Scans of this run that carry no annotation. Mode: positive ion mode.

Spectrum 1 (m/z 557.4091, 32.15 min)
m/z  I(rel)
89.057  10.5
111.117  8.0
117.091  28.4
133.084  100.0
134.088  8.8
177.115  11.1
265.168  11.7
269.282  10.3
283.178  12.0
309.190  19.8
311.280  4.9
313.306  31.7
314.308  4.8
327.205  9.2
353.217  17.2
357.334  32.4
358.342  5.4
371.231  4.7
397.238  16.1
415.252  6.9
419.377  7.7
428.262  14.8
428.754  5.5
441.269  10.3
503.299  10.8
507.424  4.9
547.329  17.2
548.334  5.0
554.550  32.8
555.549  27.7

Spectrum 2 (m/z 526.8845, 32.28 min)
m/z  I(rel)
99.026  10.5
102.094  9.9
109.094  6.6
111.111  7.6
112.119  10.1
123.114  7.6
124.068  8.0
130.171  13.3
137.002  9.6
177.107  6.6
242.252  9.8
282.275  9.8
299.339  11.2
312.217  7.8
315.289  100.0
316.297  43.3
327.207  46.1
328.200  21.6
348.160  8.5
352.210  6.7
353.353  6.7
356.211  8.7
367.388  9.2
373.326  13.1
391.335  7.1
423.337  8.0
456.279  7.1
478.327  6.7
480.303  7.3
491.394  9.6
507.424  24.1
508.442  15.2
522.583  8.7
523.591  19.3
523.771  8.0
524.598  56.7

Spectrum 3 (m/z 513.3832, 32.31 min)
m/z  I(rel)
89.057  8.7
97.100  12.2
117.088  13.2
131.065  7.9
133.082  100.0
177.121  7.4
265.169  11.3
269.286  10.4
283.181  7.3
309.191  14.8
310.200  8.1
311.208  12.1
313.315  28.3
327.216  10.5
353.214  26.0
357.333  23.5
358.335  15.2
371.220  7.4
397.250  15.9
415.250  12.8
415.355  8.4
419.373  13.6
421.251  7.1
459.276  24.7
471.102  17.4
474.092  7.3
481.265  7.6
503.305  38.9
504.298  9.4

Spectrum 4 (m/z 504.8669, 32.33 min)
m/z  I(rel)
95.052  33.6
110.979  11.5
125.083  39.4
133.075  33.6
247.192  28.9
285.086  43.3
285.704  33.6
288.201  33.6
307.169  29.8
313.268  13.5
345.170  38.5
357.085  20.2
359.203  89.4
363.164  24.0
365.195  10.6
371.147  25.0
373.361  32.7
377.445  15.4
387.219  41.4
418.119  39.4
422.906  15.4
424.463  35.6
435.390  28.9
441.155  15.4
455.292  43.3
462.704  16.3
468.361  25.0
470.207  11.5
476.377  23.1
486.379  33.6
486.805  21.2
487.155  36.5
489.370  36.5
491.508  49.0
502.469  34.6
503.333  100.0

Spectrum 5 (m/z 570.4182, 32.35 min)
m/z  I(rel)
95.081  26.3
97.098  50.7
109.098  33.1
111.114  57.0
117.087  17.4
125.133  9.0
131.075  9.6
133.087  100.0
177.112  18.4
265.157  17.8
277.280  9.6
283.169  28.8
295.300  12.2
309.194  30.7
310.195  9.0
327.210  14.2
329.299  9.6
339.325  44.7
353.219  32.2
371.228  27.3
383.355  36.8
397.244  22.2
415.255  11.3
428.259  24.3
441.277  13.7
445.389  10.5
459.280  11.7
503.304  19.2
547.327  23.7
551.455  9.2
564.353  14.7

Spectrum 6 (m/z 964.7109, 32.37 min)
m/z  I(rel)
97.098  1.7
98.100  1.8
113.129  1.3
117.090  6.1
125.125  1.4
133.083  22.3
134.084  2.1
139.162  1.1
159.094  1.1
215.130  1.2
265.157  1.6
267.188  1.1
283.180  1.3
284.175  1.5
313.320  1.8
314.306  2.1
353.215  2.7
357.338  1.6
358.350  2.9
469.324  1.4
493.653  1.1
547.320  1.5
639.582  1.1
641.218  1.2
753.556  1.9
791.053  1.3
947.680  6.6
948.050  1.2
948.687  15.1
949.691  6.6
950.669  3.8
957.973  1.5
960.152  1.1
960.895  1.2
961.572  1.4
964.710  100.0

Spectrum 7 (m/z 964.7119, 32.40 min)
m/z  I(rel)
88.048  1.3
89.056  2.0
97.098  3.0
111.112  2.7
113.065  1.4
115.067  2.1
117.091  6.0
118.092  3.0
123.109  1.3
133.086  18.8
134.086  2.6
267.177  1.4
283.170  1.3
286.687  1.3
309.188  1.3
313.309  2.4
314.319  1.5
345.251  1.2
354.230  1.2
357.339  3.4
358.331  2.0
368.233  1.2
397.247  1.3
446.384  1.4
639.514  1.8
723.441  2.3
926.110  1.4
947.684  5.2
948.694  25.1
949.677  12.5
950.691  1.4
960.197  1.6
960.439  1.6
960.718  1.3
962.039  1.2
964.715  100.0

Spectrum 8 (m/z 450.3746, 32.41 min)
m/z  I(rel)
87.038  53.7
88.055  20.0
91.049  29.5
96.084  21.1
101.063  22.6
103.077  18.4
107.083  17.4
111.123  22.6
133.084  26.8
139.118  21.1
239.131  24.7
241.249  15.3
261.112  12.6
283.251  27.9
285.267  25.3
286.294  20.5
289.247  13.7
301.300  22.1
313.322  31.1
314.302  19.5
324.369  14.2
326.290  17.4
341.111  22.1
341.311  23.7
347.319  100.0
348.319  18.9
376.353  17.9
377.344  22.1
391.330  49.5
392.311  14.2
422.787  19.5
432.311  15.3
433.353  38.9
434.365  38.9
447.367  13.7
448.333  20.5

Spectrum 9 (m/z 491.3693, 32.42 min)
m/z  I(rel)
98.101  14.5
103.039  52.6
111.141  13.8
117.093  17.0
133.082  100.0
265.181  14.5
284.173  15.9
286.160  14.1
307.149  14.5
309.188  32.2
313.306  37.5
314.312  33.6
327.206  30.0
333.185  25.8
353.192  17.0
357.335  31.4
362.716  18.7
371.225  16.6
377.250  14.5
391.342  15.2
393.189  17.0
415.263  43.1
416.085  15.2
419.377  19.1
422.265  15.6
454.348  21.2
459.294  17.3
464.401  14.5
475.407  15.2
477.367  18.0
481.255  36.7
489.291  14.8

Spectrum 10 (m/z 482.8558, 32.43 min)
m/z  I(rel)
97.097  47.8
98.059  22.5
101.058  48.6
111.139  38.4
119.086  39.8
125.085  31.9
133.130  42.0
139.120  23.2
175.141  26.1
272.272  27.5
283.171  100.0
284.203  25.4
285.193  36.2
293.232  23.2
296.334  19.6
323.333  18.1
327.186  15.2
344.255  26.1
355.245  20.3
371.296  24.6
380.462  15.2
405.377  40.6
410.293  24.6
412.310  26.1
436.339  24.6
439.152  26.1
440.145  23.9
441.115  55.8
442.158  29.7
463.376  21.7
465.386  27.5
466.423  15.2
467.362  33.3
480.475  40.6
480.942  17.4
481.354  37.0

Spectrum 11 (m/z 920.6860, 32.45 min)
m/z  I(rel)
105.071  15.2
111.112  15.2
113.056  24.0
117.093  13.3
118.090  18.6
133.084  75.3
264.954  14.5
266.159  15.6
277.210  13.7
277.727  19.0
313.307  17.1
323.347  21.3
343.285  12.2
359.338  17.1
441.265  18.2
442.303  12.9
452.356  13.7
475.343  12.5
508.368  12.9
530.345  11.8
574.058  13.3
590.860  16.0
593.512  11.8
601.563  12.5
613.469  18.2
650.198  16.0
750.529  16.7
774.573  14.8
776.349  17.5
824.836  18.2
877.482  11.8
886.127  14.5
904.660  67.7
905.675  100.0
906.677  28.5
918.631  15.2

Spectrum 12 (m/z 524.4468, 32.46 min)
m/z  I(rel)
111.114  2.9
114.068  2.1
117.091  4.1
133.099  2.1
198.847  2.5
270.310  5.4
283.257  2.1
284.948  2.1
285.275  24.6
286.284  6.0
296.325  2.5
298.340  3.7
300.343  2.0
327.204  7.5
329.307  7.1
353.222  2.3
371.219  2.1
373.346  3.5
391.326  4.1
397.233  2.9
415.238  2.1
449.395  3.9
459.280  5.3
460.270  2.8
503.307  4.6
507.421  20.4
508.418  3.0
509.430  2.6
522.594  100.0
522.804  4.0
524.442  3.9

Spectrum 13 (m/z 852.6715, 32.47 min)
m/z  I(rel)
95.079  8.5
97.097  5.3
101.054  7.6
107.076  5.6
115.075  6.8
116.073  8.7
117.085  11.9
133.090  10.5
137.063  5.6
255.226  19.8
256.238  6.0
257.241  5.6
263.714  8.2
277.195  6.1
283.261  100.0
284.276  49.8
285.256  7.9
286.260  6.3
292.724  8.7
306.728  6.6
331.722  12.1
349.349  5.5
356.045  5.5
357.052  6.3
359.009  6.9
401.002  6.6
423.279  6.1
429.085  5.5
459.352  6.6
465.363  6.1
504.305  7.7
505.328  6.3
598.971  6.1
757.984  6.1
801.189  7.1
852.664  35.9

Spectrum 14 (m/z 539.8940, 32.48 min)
m/z  I(rel)
103.037  3.0
282.280  2.4
283.276  2.3
284.314  2.5
291.203  2.5
292.216  2.2
299.342  7.4
327.204  7.4
340.723  2.1
522.409  2.6
536.607  14.5
537.617  100.0

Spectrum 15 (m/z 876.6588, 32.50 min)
m/z  I(rel)
116.051  5.4
117.126  4.5
133.080  4.0
134.109  3.5
283.174  4.0
299.208  5.1
307.267  5.1
309.059  3.2
310.178  5.7
311.035  3.6
314.298  3.0
326.207  3.8
328.809  3.3
358.326  3.0
377.336  3.8
395.158  5.5
397.236  3.0
423.015  4.6
467.263  3.1
471.106  100.0
471.695  3.2
472.101  13.7
473.103  14.2
479.440  4.0
516.573  3.5
557.362  4.2
573.766  3.0
580.406  4.8
705.574  3.0
709.071  5.2
725.490  3.0
739.390  3.7
766.540  3.5
787.772  3.5
860.644  9.4
861.638  14.8

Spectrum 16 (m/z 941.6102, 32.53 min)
m/z  I(rel)
117.096  100.0
118.090  60.0
133.081  84.0
134.134  78.0
214.209  64.0
265.249  78.0
284.765  96.0
309.666  20.0
310.901  22.0
326.955  96.0
328.867  38.0
363.205  58.0
431.250  74.0
439.251  44.0
450.370  46.0
481.230  48.0
503.279  92.0
509.183  38.0
558.433  36.0
600.205  12.0
619.459  36.0
645.772  66.0
693.442  64.0
705.356  44.0
725.052  32.0
765.783  20.0
780.472  32.0
808.547  54.0
846.506  56.0
848.450  46.0
884.052  44.0
898.599  42.0
912.569  62.0
938.159  20.0
938.310  28.0
939.016  38.0

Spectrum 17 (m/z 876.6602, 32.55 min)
m/z  I(rel)
111.113  5.3
116.050  7.9
133.087  8.8
135.103  6.6
268.176  7.8
285.234  5.9
309.266  5.4
313.301  12.1
314.314  8.7
353.210  5.7
357.341  16.3
358.350  8.7
397.226  9.1
398.249  9.2
471.104  45.9
472.100  17.7
473.099  6.1
486.302  5.1
503.064  6.2
529.306  5.8
572.030  4.6
574.326  4.9
575.333  6.2
580.383  4.9
624.719  5.6
636.386  12.5
684.660  5.2
762.560  8.2
804.004  4.6
860.624  57.5
860.888  5.6
861.639  100.0
862.635  27.8
873.563  5.9
873.715  5.1
876.666  48.6

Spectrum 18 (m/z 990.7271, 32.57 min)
m/z  I(rel)
89.052  2.2
95.084  2.7
97.099  4.6
98.105  1.7
109.092  3.8
110.109  1.6
111.111  2.1
125.141  1.8
133.090  6.5
134.077  2.7
135.082  1.4
278.697  1.9
300.133  1.5
309.190  1.7
327.193  1.6
354.199  1.7
384.346  2.1
389.213  1.9
415.264  1.6
426.199  1.5
428.381  1.5
482.248  1.4
507.362  1.4
515.438  1.4
574.347  1.8
596.319  3.4
621.465  1.5
622.432  1.4
973.695  4.1
974.703  8.9
974.949  1.4
975.711  2.3
986.294  1.4
988.206  1.4
988.968  1.4
990.731  100.0

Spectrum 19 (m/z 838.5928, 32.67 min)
m/z  I(rel)
115.071  7.4
252.116  7.6
272.191  7.2
291.261  5.8
299.059  5.5
344.742  9.5
349.260  5.5
355.185  4.9
357.764  6.2
382.396  7.1
401.971  7.1
408.288  12.9
416.312  11.3
440.201  5.7
445.315  6.2
447.115  5.1
455.158  4.6
463.265  4.9
476.990  4.2
494.590  4.1
502.910  7.2
506.045  6.4
507.066  7.2
561.358  6.2
565.418  6.7
570.714  4.4
605.966  4.8
619.423  4.4
641.669  5.3
652.466  5.5
657.505  5.3
679.467  6.0
756.532  5.1
808.554  4.6
834.623  5.3
838.589  100.0

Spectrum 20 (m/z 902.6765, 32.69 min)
m/z  I(rel)
90.067  30.6
93.066  33.3
95.045  31.2
105.067  30.6
109.099  19.4
117.087  59.0
118.091  40.3
123.119  31.2
131.066  25.0
133.077  22.9
285.707  42.4
289.220  26.4
291.231  20.1
347.272  19.4
383.323  19.4
384.347  27.8
397.229  32.6
405.214  25.0
419.324  28.5
426.973  20.1
471.390  20.8
529.297  27.1
553.308  23.6
603.823  25.0
637.372  22.9
689.461  18.1
693.517  19.4
740.589  18.1
755.603  25.7
783.614  20.1
859.511  19.4
876.389  21.5
886.643  34.7
887.658  100.0
887.892  31.9
888.652  78.5

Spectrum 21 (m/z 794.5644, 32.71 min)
m/z  I(rel)
101.065  1.2
131.105  0.7
131.159  1.4
291.228  1.3
297.234  1.0
305.176  1.7
315.725  0.6
371.794  1.6
405.290  1.2
423.369  0.6
425.363  1.1
465.347  1.1
485.548  0.7
489.331  1.2
521.394  1.3
533.994  1.3
545.362  1.6
552.283  0.7
560.467  1.0
577.491  1.0
581.619  1.6
674.517  0.9
723.510  1.1
724.538  1.0
729.473  0.9
738.484  1.1
749.534  1.5
790.267  0.6
790.537  0.6
791.555  0.7
792.868  1.1
794.568  100.0

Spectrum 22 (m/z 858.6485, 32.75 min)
m/z  I(rel)
97.094  10.1
110.106  8.4
112.050  7.9
133.086  17.2
157.120  7.0
269.099  7.2
279.724  7.4
295.295  7.4
299.726  8.1
315.199  6.8
336.350  8.8
353.232  6.8
365.297  7.5
384.351  11.1
389.259  7.0
411.262  11.5
441.283  7.5
442.311  7.5
482.369  7.0
536.454  7.4
549.618  7.2
549.755  7.0
573.873  10.2
574.343  7.7
604.467  7.5
623.494  8.1
661.473  7.2
704.530  6.6
705.125  7.4
794.554  8.6
842.618  100.0
842.913  8.6
843.616  58.5
844.620  12.4
856.260  7.2
858.639  84.0

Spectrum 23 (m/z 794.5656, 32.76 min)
m/z  I(rel)
104.105  3.5
130.034  5.0
157.112  3.9
239.799  3.5
291.216  4.1
293.227  3.5
309.294  3.3
327.260  3.2
340.112  3.1
383.246  4.2
396.353  3.5
427.180  6.7
436.171  3.2
463.287  3.0
465.206  3.1
475.464  2.9
479.383  4.5
481.446  3.4
495.329  4.3
505.401  5.8
544.396  4.6
558.396  3.1
578.482  3.0
595.799  5.7
611.386  3.5
663.474  3.0
676.482  3.6
741.443  4.1
742.492  4.3
748.493  2.6
750.497  3.3
759.529  3.2
778.515  5.5
778.672  4.2
780.651  3.5
794.564  100.0

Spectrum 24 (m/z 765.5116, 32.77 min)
m/z  I(rel)
108.038  0.9
111.078  1.3
121.060  1.0
133.102  1.1
262.200  1.3
292.720  1.7
293.232  1.0
306.720  1.2
307.268  0.9
311.200  0.9
321.739  0.9
337.732  1.1
351.250  1.0
351.733  0.9
353.218  1.2
355.335  0.9
358.763  0.9
363.264  1.1
366.143  1.0
376.271  1.0
385.340  0.9
387.761  1.0
396.298  1.1
402.806  1.6
411.365  1.2
414.278  0.9
421.313  0.9
428.269  1.1
508.319  0.9
510.440  1.0
533.567  1.0
643.233  0.9
692.420  1.0
762.728  0.9
763.567  1.7
765.509  100.0

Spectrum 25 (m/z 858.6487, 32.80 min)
m/z  I(rel)
73.992  3.8
97.106  7.1
98.100  3.8
109.098  14.4
111.114  6.9
117.088  3.7
118.092  3.5
133.082  17.1
270.707  6.0
276.271  3.7
299.789  3.9
309.206  4.6
339.332  8.6
340.341  5.6
345.025  3.9
353.224  10.8
371.212  4.1
379.345  4.2
381.325  3.5
384.367  5.7
388.164  3.4
397.233  4.8
511.441  3.5
538.259  3.7
666.513  4.8
717.070  3.5
742.469  3.5
764.908  4.0
841.629  8.4
842.625  100.0
842.901  4.5
843.628  49.5
844.615  11.5
855.326  3.6
855.647  5.0
858.655  83.8

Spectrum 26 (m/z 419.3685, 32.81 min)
m/z  I(rel)
95.082  50.0
103.054  38.9
109.085  43.3
110.063  45.6
115.079  42.2
131.108  41.1
153.129  50.0
271.261  37.8
276.881  31.1
277.225  91.1
278.210  56.7
293.212  42.2
295.231  66.7
296.214  32.2
297.291  52.2
304.001  22.2
315.300  53.3
315.747  17.8
333.281  24.4
351.968  10.0
365.316  100.0
366.419  27.8
386.295  44.4
406.258  27.8
417.371  53.3

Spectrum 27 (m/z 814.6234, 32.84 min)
m/z  I(rel)
95.082  1.6
109.103  1.7
110.108  1.4
111.107  1.0
117.085  1.6
133.086  4.5
265.159  1.1
277.273  1.1
311.214  1.4
339.340  2.3
353.215  2.0
383.346  3.5
384.355  3.0
385.346  1.2
397.251  2.6
428.370  0.9
441.280  1.5
452.364  0.9
535.451  1.4
547.331  2.2
548.338  2.4
560.443  0.9
601.760  0.9
666.509  0.9
692.520  1.0
709.535  1.0
749.650  1.0
753.568  1.0
754.563  1.1
793.272  0.9
797.587  17.8
798.597  31.2
799.607  11.7
808.095  1.7
811.652  1.0
814.622  100.0

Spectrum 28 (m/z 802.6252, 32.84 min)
m/z  I(rel)
88.111  2.3
101.054  2.3
130.091  2.7
133.084  5.1
261.710  3.4
263.191  2.7
270.192  2.3
291.227  2.5
291.723  2.4
301.270  4.9
303.684  3.0
319.229  2.3
320.753  2.9
326.694  2.9
335.766  4.2
337.253  2.2
345.175  2.6
379.775  3.6
397.783  2.7
422.202  2.8
439.258  2.2
481.344  2.0
492.402  2.3
496.390  2.2
498.369  2.7
539.393  3.2
551.832  2.5
561.455  2.2
563.062  2.7
580.441  2.3
602.234  2.0
603.422  2.7
679.402  2.9
770.819  2.3
800.930  2.4
802.620  100.0

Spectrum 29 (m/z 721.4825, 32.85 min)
m/z  I(rel)
82.896  1.0
97.095  1.4
107.096  1.0
109.099  1.9
111.074  1.0
115.083  1.2
209.078  1.6
237.843  1.1
270.712  1.1
277.698  1.0
285.235  1.0
293.185  1.1
295.682  1.4
297.255  1.9
298.050  1.1
299.722  1.1
307.374  1.0
314.741  1.4
337.255  1.2
338.245  1.1
394.298  1.1
409.232  1.9
433.338  1.1
449.292  1.1
450.290  1.3
479.340  3.3
484.378  1.0
574.361  1.3
604.266  1.1
613.170  1.0
613.461  1.1
647.205  1.1
653.088  1.2
680.535  1.0
719.569  1.9
721.485  100.0

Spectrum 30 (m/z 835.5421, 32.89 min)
m/z  I(rel)
115.094  9.6
251.070  9.0
271.246  8.4
277.189  11.3
279.201  8.4
282.042  10.4
285.003  9.9
286.003  12.5
291.250  13.7
301.208  15.8
307.258  9.0
317.309  12.2
360.083  12.5
371.083  7.2
371.245  11.0
372.094  25.4
373.120  18.8
380.185  7.2
425.425  11.6
435.311  7.2
446.100  8.7
447.126  7.5
454.400  11.6
463.360  14.6
563.465  7.5
615.428  11.9
631.247  8.4
639.384  9.9
665.970  8.4
669.306  10.4
678.556  8.1
682.493  13.4
698.411  8.1
714.540  9.3
716.453  9.3
835.551  100.0

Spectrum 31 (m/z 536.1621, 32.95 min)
m/z  I(rel)
190.047  3.0
265.016  8.3
266.996  10.7
281.053  40.9
282.045  10.6
282.294  3.0
283.034  13.8
284.336  3.8
285.032  3.2
298.354  2.5
299.060  100.0
300.064  28.3
301.057  18.0
326.958  7.8
328.987  2.4
341.012  6.0
342.023  2.7
344.004  2.7
344.973  10.6
345.970  5.2
359.023  14.4
360.020  4.7
361.021  3.5
362.027  2.4
367.987  6.4
369.991  3.9
415.037  35.5
416.038  14.5
417.034  11.0
501.560  2.2
503.104  21.8
504.102  15.8
505.108  5.8
506.119  3.4
519.131  6.0
521.119  2.3

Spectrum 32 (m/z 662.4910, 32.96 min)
m/z  I(rel)
95.076  1.1
123.113  2.8
141.126  1.2
270.208  1.3
292.218  2.3
299.734  1.3
307.272  1.1
309.228  1.5
324.234  1.5
328.744  1.2
349.253  1.6
380.279  2.2
387.252  1.3
407.293  3.7
426.298  1.1
498.367  1.1
523.358  1.8
537.364  1.1
557.409  1.5
567.919  1.4
596.285  1.1
598.446  1.0
620.527  1.2
625.463  1.6
626.432  2.5
642.546  1.4
657.870  1.3
658.027  1.1
659.246  1.7
659.609  1.6
660.450  11.2
660.694  1.6
660.948  1.1
662.486  100.0

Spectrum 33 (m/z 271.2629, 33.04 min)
m/z  I(rel)
129.060  100.0

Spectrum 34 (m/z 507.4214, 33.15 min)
m/z  I(rel)
113.079  52.2
122.094  40.6
133.051  13.0
223.004  46.4
289.276  30.4
299.194  37.7
301.298  27.5
315.273  100.0
322.357  43.5
391.362  85.5
409.303  30.4
423.296  50.7
437.180  47.8
449.413  42.0
459.278  60.9
463.399  87.0
463.665  24.6
463.915  18.8
464.412  62.3
469.573  31.9
473.377  33.4
475.294  39.1
490.301  20.3
491.437  87.0
503.567  20.3
505.138  18.8
505.318  13.0
505.857  27.5

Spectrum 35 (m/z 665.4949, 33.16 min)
m/z  I(rel)
97.060  19.2
99.075  18.3
117.090  89.6
270.216  16.6
270.701  15.8
284.228  16.3
287.189  14.6
291.211  100.0
292.208  15.5
301.211  15.2
307.225  16.9
308.241  16.1
313.200  24.8
329.211  29.3
331.241  25.1
347.281  16.9
349.260  73.2
357.323  15.2
371.258  18.0
389.261  17.7
407.304  60.0
408.294  28.4
425.324  14.9
429.294  36.9
447.281  52.4
463.299  18.6
465.334  14.6
466.339  22.8
484.364  22.8
498.366  29.6
505.333  38.9
581.422  14.6
621.456  18.3
656.495  20.3
663.471  44.5

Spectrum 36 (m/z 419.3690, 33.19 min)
m/z  I(rel)
46.045  35.7
112.080  6.0
115.076  54.8
121.103  65.5
123.043  50.0
133.097  56.0
221.870  8.3
255.202  38.1
275.187  52.4
276.909  13.1
277.180  32.1
277.327  22.6
278.203  40.5
281.242  28.6
290.081  33.3
290.267  29.8
295.224  38.1
297.225  59.5
302.102  13.1
330.876  31.0
341.267  64.3
365.321  100.0
366.133  11.9
379.299  41.7
399.289  16.7
417.356  40.5

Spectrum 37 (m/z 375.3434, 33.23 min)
m/z  I(rel)
101.038  8.8
153.029  18.5
264.146  13.9
276.104  6.0
297.070  11.1
297.243  100.0
297.686  2.3
303.283  8.3
341.183  13.4
373.132  8.8
373.314  11.1
373.739  15.3

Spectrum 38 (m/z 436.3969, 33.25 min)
m/z  I(rel)
97.098  6.2
99.044  3.1
103.071  2.2
107.073  7.0
111.127  2.8
117.082  2.5
125.134  3.1
133.085  15.9
141.162  3.1
183.198  2.3
195.138  2.6
269.281  2.6
299.296  2.3
313.309  9.1
314.320  2.1
344.403  3.2
375.350  2.4
393.310  4.6
394.304  4.2
419.369  100.0
420.374  23.9
421.370  4.9
422.371  2.5

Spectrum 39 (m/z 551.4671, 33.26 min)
m/z  I(rel)
111.111  4.1
130.157  3.4
133.084  9.4
283.173  25.0
284.173  5.1
296.334  9.1
298.346  100.0
299.353  20.8
339.325  8.3
383.352  5.9
489.411  3.7
533.436  64.9
534.442  23.2
535.443  6.2

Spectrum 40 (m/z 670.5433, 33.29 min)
m/z  I(rel)
101.065  0.6
111.116  0.7
117.091  2.1
133.081  1.4
255.140  0.7
257.249  2.4
279.187  2.3
280.176  0.7
295.688  0.7
301.272  9.5
302.279  4.1
303.277  0.6
318.228  0.8
331.194  1.1
345.294  1.0
389.259  1.0
395.418  0.7
407.331  1.8
408.323  1.6
410.296  0.7
447.356  3.4
448.353  1.0
466.388  0.9
468.381  0.7
503.322  0.7
505.379  2.0
506.331  1.3
507.352  0.9
540.526  0.8
559.677  0.8
606.420  0.7
622.418  0.7
623.215  0.7
637.523  0.7
668.406  0.7
670.543  100.0

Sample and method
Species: Bacillus axarquiensis
MS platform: micrOTOF-Q II
Study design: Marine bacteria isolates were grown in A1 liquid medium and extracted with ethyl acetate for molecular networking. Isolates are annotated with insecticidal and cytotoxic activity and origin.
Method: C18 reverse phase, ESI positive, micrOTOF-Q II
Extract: ethyl acetate
Insecticidal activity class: C
Medium: A1 liquid medium
Material: bacterial culture extract
Study: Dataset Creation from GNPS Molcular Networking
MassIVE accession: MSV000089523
